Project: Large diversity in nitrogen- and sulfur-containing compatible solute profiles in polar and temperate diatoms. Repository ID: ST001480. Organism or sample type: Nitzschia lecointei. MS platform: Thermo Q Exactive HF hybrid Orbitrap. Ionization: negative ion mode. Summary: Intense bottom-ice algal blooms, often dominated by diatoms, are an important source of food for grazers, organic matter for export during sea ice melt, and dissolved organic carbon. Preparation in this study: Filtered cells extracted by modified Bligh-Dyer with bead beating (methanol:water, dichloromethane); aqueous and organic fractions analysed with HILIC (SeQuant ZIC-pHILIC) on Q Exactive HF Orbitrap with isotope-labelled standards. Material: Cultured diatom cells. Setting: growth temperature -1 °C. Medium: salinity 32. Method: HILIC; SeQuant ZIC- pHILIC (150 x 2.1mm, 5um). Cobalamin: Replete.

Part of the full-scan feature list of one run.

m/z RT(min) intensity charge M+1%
239.140 6.05 1.1e5 - -
126.997 6.08 6.4e5 - -
111.019 6.08 2.0e5 - -
213.074 6.10 2.3e5 - -
164.035 6.10 1.5e5 - -
101.060 6.10 1.4e5 - -
95.024 6.10 1.1e5 - -
96.976 6.11 2.7e5 - -
199.170 6.11 1.7e5 - -
61.010 6.13 1.5e5 - -
147.067 6.13 1.2e5 - -
88.003 6.13 9.8e4 - -
283.637 6.14 9.1e4 - -
172.957 6.16 2.0e5 - -
99.019 6.16 1.9e5 - -
129.091 6.16 9.4e4 - -
165.019 6.18 1.6e5 - -
107.024 6.18 1.5e5 - -
175.062 6.18 1.0e5 - -
60.979 6.19 2.7e5 - -
144.056 6.19 1.1e5 - -
277.145 6.22 1.7e5 - -
72.992 6.22 1.1e5 - -
157.051 6.25 1.6e5 - -
73.028 6.25 1.4e5 - -
87.044 6.27 1.8e5 - -
61.115 6.28 6.8e5 - -
114.935 6.28 5.1e5 - -
124.990 6.28 1.5e5 - -
152.986 6.28 1.3e5 - -
88.003 6.28 1.2e5 - -
171.012 6.30 3.8e5 - -
169.098 6.30 1.2e5 - -
164.035 6.33 1.3e5 - -
101.023 6.33 1.0e5 - -
154.946 6.33 9.0e4 - -
214.081 6.35 2.6e5 - -
227.202 6.38 1.2e5 - -
74.993 6.41 1.4e5 - -
61.027 6.42 2.9e5 - -
88.003 6.42 1.3e5 - -
160.061 6.44 5.2e5 - -
120.056 6.44 3.8e5 - -
145.051 6.44 3.6e5 - -
130.040 6.44 2.7e5 - -
133.051 6.44 2.3e5 - -
159.067 6.44 1.6e5 - -
325.185 6.44 1.3e5 - -
115.003 6.44 9.6e4 - -
129.091 6.44 8.7e4 - -
150.016 6.45 9.0e4 - -
227.507 6.47 1.8e5 - -
115.039 6.47 1.3e5 - -
61.011 6.47 1.2e5 - -
146.024 6.48 1.0e5 - -
60.869 6.50 7.2e5 - -
165.894 6.50 1.4e5 - -
61.115 6.52 6.7e5 - -
252.884 6.53 1.8e5 - -
163.896 6.53 1.1e5 - -
254.882 6.58 1.7e5 - -
112.998 6.58 1.3e5 - -
91.021 6.59 1.9e5 - -
114.935 6.61 4.7e5 - -
224.763 6.61 1.8e5 - -
60.973 6.62 1.5e5 - -
61.009 6.62 1.5e5 - -
305.680 6.64 5.3e5 - -
135.030 6.64 1.2e5 - -
171.067 6.64 1.1e5 - -
150.066 6.67 1.4e5 - -
307.678 6.67 1.2e5 - -
148.051 6.67 1.0e5 - -
100.984 6.69 1.3e5 - -
457.868 6.70 2.0e5 - -
176.849 6.70 1.1e5 - -
186.078 6.72 1.3e5 - -
471.863 6.72 9.5e4 - -
114.935 6.73 4.3e5 - -
475.860 6.73 1.4e5 - -
61.005 6.75 2.8e5 - -
459.866 6.75 1.9e5 - -
84.008 6.75 1.7e5 - -
178.847 6.75 1.4e5 - -
92.024 6.76 6.2e5 - -
145.051 6.76 5.3e5 - -
68.013 6.76 4.5e5 - -
82.029 6.76 4.4e5 - -
136.051 6.76 3.9e5 - -
81.045 6.76 3.6e5 - -
134.035 6.76 3.3e5 - -
123.055 6.76 3.3e5 - -
105.045 6.76 3.2e5 - -
111.055 6.76 2.9e5 - -
118.040 6.76 2.9e5 - -
147.067 6.76 2.6e5 - -
114.019 6.76 2.6e5 - -
133.051 6.76 2.5e5 - -
124.051 6.76 2.5e5 - -
95.024 6.76 2.1e5 - -
99.019 6.76 1.4e5 - -
222.765 6.78 2.4e5 - -
330.885 6.78 1.6e5 - -
60.869 6.80 6.7e5 - -
60.957 6.80 2.5e5 - -
129.038 6.80 2.2e5 - -
227.201 6.80 1.2e5 - -
205.901 6.81 3.6e5 - -
179.844 6.81 2.7e5 - -
311.169 6.81 1.2e5 - -
219.898 6.81 9.8e4 - -
112.998 6.83 1.6e5 - -
227.503 6.84 2.3e5 - -
455.869 6.84 1.9e5 - -
223.894 6.84 1.9e5 - -
121.028 6.84 1.5e5 - -
196.028 6.86 2.1e5 - -
60.956 6.87 3.3e5 - -
233.932 6.87 1.3e5 - -
74.993 6.89 1.3e5 - -
473.862 6.90 2.4e5 - -
332.883 6.90 1.6e5 - -
61.003 6.92 4.3e5 - -
60.979 6.92 3.1e5 - -
60.869 6.95 6.7e5 - -
60.973 6.95 1.5e5 - -
115.039 6.95 1.4e5 - -
101.023 6.95 1.1e5 - -
61.005 6.97 1.8e5 - -
100.985 6.97 1.2e5 - -
158.844 6.98 4.0e5 - -
162.840 6.98 3.2e5 - -
307.677 6.98 1.2e5 - -
221.896 7.00 2.7e5 - -
61.011 7.00 1.7e5 - -
219.898 7.00 1.4e5 - -
146.024 7.00 1.1e5 - -
262.739 7.01 5.1e5 - -
207.899 7.01 1.9e5 - -
203.903 7.01 1.8e5 - -
252.884 7.01 9.5e4 - -
136.051 7.03 2.1e5 - -
121.051 7.03 2.1e5 - -
99.019 7.03 1.4e5 - -
91.021 7.03 1.2e5 - -
114.019 7.03 1.2e5 - -
245.808 7.03 8.8e4 - -
301.683 7.05 7.0e5 - -
167.851 7.06 1.4e5 - -
92.024 7.11 4.0e5 - -
61.027 7.11 3.8e5 - -
68.013 7.11 3.3e5 - -
81.045 7.11 3.1e5 - -
124.051 7.11 2.2e5 - -
131.035 7.11 1.7e5 - -
266.735 7.12 2.5e5 - -
346.880 7.12 1.3e5 - -
459.866 7.14 1.5e5 - -
164.035 7.14 1.3e5 - -
260.741 7.15 1.4e5 - -
227.201 7.15 1.1e5 - -
233.932 7.15 9.7e4 - -
264.737 7.17 5.1e5 - -
392.820 7.17 1.3e5 - -
181.842 7.19 2.9e5 - -
180.826 7.20 5.1e5 - -
171.138 7.20 1.6e5 - -
121.051 7.22 3.7e5 - -
134.035 7.22 3.3e5 - -
163.062 7.22 3.3e5 - -
118.040 7.22 2.3e5 - -
227.500 7.22 2.0e5 - -
60.869 7.23 6.4e5 - -
60.973 7.23 1.5e5 - -
199.170 7.23 1.1e5 - -
91.029 7.25 7.0e5 - -
145.051 7.25 5.8e5 - -
184.822 7.25 4.7e5 - -
120.056 7.25 4.1e5 - -
130.040 7.25 3.2e5 - -
131.035 7.25 2.8e5 - -
148.051 7.25 2.3e5 - -
157.051 7.25 2.0e5 - -
96.008 7.25 1.3e5 - -
125.035 7.25 1.3e5 - -
60.967 7.26 6.7e5 - -
61.017 7.28 6.0e5 - -
213.074 7.28 1.9e5 - -
164.035 7.28 1.2e5 - -
100.985 7.28 1.1e5 - -
61.018 7.29 3.3e5 - -
218.896 7.29 1.9e5 - -
307.678 7.31 1.2e5 - -
61.004 7.32 2.6e5 - -
112.998 7.34 1.3e5 - -
154.087 7.34 1.0e5 - -
199.170 7.37 1.3e5 - -
130.086 7.39 5.4e5 - -
61.027 7.39 2.9e5 - -
299.685 7.39 2.9e5 - -
256.910 7.40 2.2e5 - -
252.884 7.40 1.2e5 - -
117.018 7.40 1.1e5 - -
258.908 7.42 1.7e5 - -
220.767 7.42 1.1e5 - -
213.074 7.45 2.5e5 - -
304.681 7.46 2.4e5 - -
121.028 7.46 2.2e5 - -
306.678 7.46 2.2e5 - -
227.501 7.46 2.0e5 - -
101.023 7.46 9.6e4 - -
91.021 7.48 1.5e5 - -
65.013 7.50 6.9e5 - -
82.040 7.50 6.7e5 - -
92.024 7.50 5.5e5 - -
60.967 7.50 5.5e5 - -
120.056 7.50 4.8e5 - -
123.055 7.50 4.3e5 - -
105.045 7.50 4.2e5 - -
150.066 7.50 3.8e5 - -
131.035 7.50 3.6e5 - -
171.067 7.50 3.5e5 - -
148.051 7.50 3.2e5 - -
134.035 7.50 3.1e5 - -
110.035 7.50 2.9e5 - -
65.997 7.50 2.6e5 - -
147.067 7.50 2.5e5 - -
133.051 7.50 2.5e5 - -
138.066 7.50 2.4e5 - -
111.055 7.50 2.4e5 - -
159.067 7.50 2.3e5 - -
130.040 7.50 2.2e5 - -
114.019 7.50 1.8e5 - -
118.040 7.51 2.9e5 - -
302.683 7.51 2.2e5 - -
61.011 7.51 1.3e5 - -
178.847 7.51 1.3e5 - -
121.051 7.53 5.2e5 - -
61.017 7.53 3.8e5 - -
61.004 7.53 2.6e5 - -
125.035 7.53 1.2e5 - -
176.849 7.53 1.1e5 - -
220.767 7.54 1.4e5 - -
146.024 7.54 1.3e5 - -
60.947 7.56 4.4e5 - -
154.966 7.56 1.1e5 - -
61.036 7.57 2.8e5 - -
194.982 7.57 1.6e5 - -
107.024 7.57 1.5e5 - -
101.060 7.57 1.1e5 - -
254.927 7.60 3.8e5 - -
176.983 7.60 3.5e5 - -
60.957 7.60 3.2e5 - -
169.849 7.60 2.0e5 - -
307.678 7.60 1.3e5 - -
171.139 7.62 1.6e5 - -
339.904 7.62 1.5e5 - -
439.054 7.62 1.4e5 - -
155.500 7.62 1.3e5 - -
145.051 7.68 6.0e5 - -
82.040 7.68 5.3e5 - -
120.056 7.68 4.3e5 - -
171.067 7.68 2.8e5 - -
111.055 7.68 2.5e5 - -
151.062 7.68 2.0e5 - -
96.008 7.68 1.5e5 - -
87.044 7.69 1.3e5 - -
61.027 7.71 3.0e5 - -
90.970 7.71 2.2e5 - -
129.038 7.71 1.4e5 - -
199.170 7.71 1.2e5 - -
154.505 7.71 1.0e5 - -
60.979 7.72 2.5e5 - -
61.005 7.72 2.4e5 - -
214.080 7.72 2.0e5 - -
123.901 7.74 2.4e5 - -
257.734 7.74 2.2e5 - -
213.074 7.74 1.9e5 - -
176.817 7.74 1.2e5 - -
100.985 7.74 9.2e4 - -
89.023 7.75 1.2e5 - -
61.005 7.78 2.5e5 - -
71.013 7.78 2.4e5 - -
65.013 7.80 5.9e5 - -
259.732 7.80 2.6e5 - -
227.500 7.80 2.4e5 - -
84.008 7.80 1.8e5 - -
346.872 7.81 1.2e5 - -
74.993 7.84 2.7e5 - -
125.899 7.84 9.0e4 - -
131.083 7.86 1.8e5 - -
60.980 7.87 1.3e5 - -
145.051 7.90 5.8e5 - -
120.056 7.90 4.2e5 - -
61.027 7.90 2.8e5 - -
177.078 7.90 1.9e5 - -
99.019 7.90 1.7e5 - -
114.019 7.90 1.6e5 - -
96.008 7.90 1.3e5 - -
144.056 7.90 1.2e5 - -
161.083 7.90 1.1e5 - -
61.017 7.92 6.2e5 - -
61.017 7.92 5.2e5 - -
82.029 7.92 4.2e5 - -
213.784 7.92 1.8e5 - -
180.812 7.92 1.3e5 - -
102.055 7.93 2.9e5 - -
60.979 7.93 2.0e5 - -
111.055 7.93 1.9e5 - -
215.781 7.93 1.3e5 - -
88.039 7.93 1.1e5 - -
111.019 7.93 1.0e5 - -
154.045 7.95 2.1e5 - -
115.039 7.95 8.6e4 - -
92.024 7.96 6.5e5 - -
163.062 7.96 3.5e5 - -
124.051 7.96 2.1e5 - -
178.815 7.96 1.6e5 - -
206.163 7.96 9.1e4 - -
152.048 7.98 5.7e5 - -
82.040 7.98 5.0e5 - -
136.051 7.98 4.0e5 - -
121.051 7.98 4.0e5 - -
133.051 7.98 3.8e5 - -
130.040 7.98 3.3e5 - -
157.051 7.98 3.1e5 - -
159.067 7.98 2.9e5 - -
68.013 7.98 2.9e5 - -
148.051 7.98 2.7e5 - -
150.066 7.98 2.6e5 - -
81.045 7.98 2.4e5 - -
147.067 7.98 2.4e5 - -
122.035 7.98 2.1e5 - -
95.024 7.98 2.1e5 - -
175.062 7.98 2.0e5 - -
186.078 7.98 1.9e5 - -
198.078 7.98 1.8e5 - -
173.082 7.98 1.8e5 - -
189.077 7.98 1.5e5 - -
149.046 7.98 1.4e5 - -
162.067 7.98 1.4e5 - -
146.072 7.98 1.1e5 - -
61.115 7.99 6.8e5 - -
60.869 7.99 6.7e5 - -
141.001 7.99 1.2e5 - -
61.005 8.00 1.5e5 - -
154.965 8.00 7.9e4 - -
152.995 8.04 2.2e5 - -
61.004 8.04 2.1e5 - -
169.833 8.06 5.1e5 - -
272.081 8.06 1.5e5 - -
430.086 8.08 2.3e5 - -
164.035 8.08 1.4e5 - -
89.023 8.08 1.1e5 - -
73.028 8.08 9.5e4 - -
171.831 8.10 2.6e5 - -
61.027 8.10 2.4e5 - -
72.992 8.10 1.0e5 - -
161.045 8.10 8.8e4 - -
135.894 8.11 3.3e5 - -
132.899 8.11 1.6e5 - -
173.828 8.11 8.7e4 - -
165.019 8.13 2.2e5 - -
167.836 8.14 4.4e5 - -
144.056 8.16 9.6e4 - -
170.832 8.17 2.3e5 - -
84.008 8.17 1.4e5 - -
154.899 8.17 1.2e5 - -
334.989 8.17 1.0e5 - -
96.976 8.19 1.4e5 - -
583.127 8.19 1.3e5 - -
137.940 8.19 8.8e4 - -
60.983 8.20 7.1e5 - -
60.869 8.20 4.4e5 - -
60.947 8.20 2.8e5 - -
61.036 8.20 2.1e5 - -
188.093 8.20 1.2e5 - -
143.107 8.20 1.2e5 - -
366.090 8.20 9.6e4 - -
159.001 8.20 9.3e4 - -
284.268 8.20 8.9e4 - -
369.065 8.22 1.5e5 - -
61.037 8.22 1.3e5 - -
208.934 8.23 2.9e5 - -
136.862 8.23 2.0e5 - -
210.931 8.23 1.2e5 - -
256.237 8.25 1.2e5 - -
101.060 8.25 8.6e4 - -
172.830 8.27 1.2e5 - -
194.906 8.27 9.7e4 - -
61.115 8.28 5.7e5 - -
214.957 8.28 2.4e5 - -
488.991 8.30 1.5e5 - -
258.976 8.30 9.3e4 - -
203.082 8.30 7.6e4 - -
370.955 8.31 1.7e5 - -
155.910 8.31 1.5e5 - -
91.021 8.31 1.2e5 - -
510.985 8.31 7.7e4 - -
157.907 8.33 1.3e5 - -
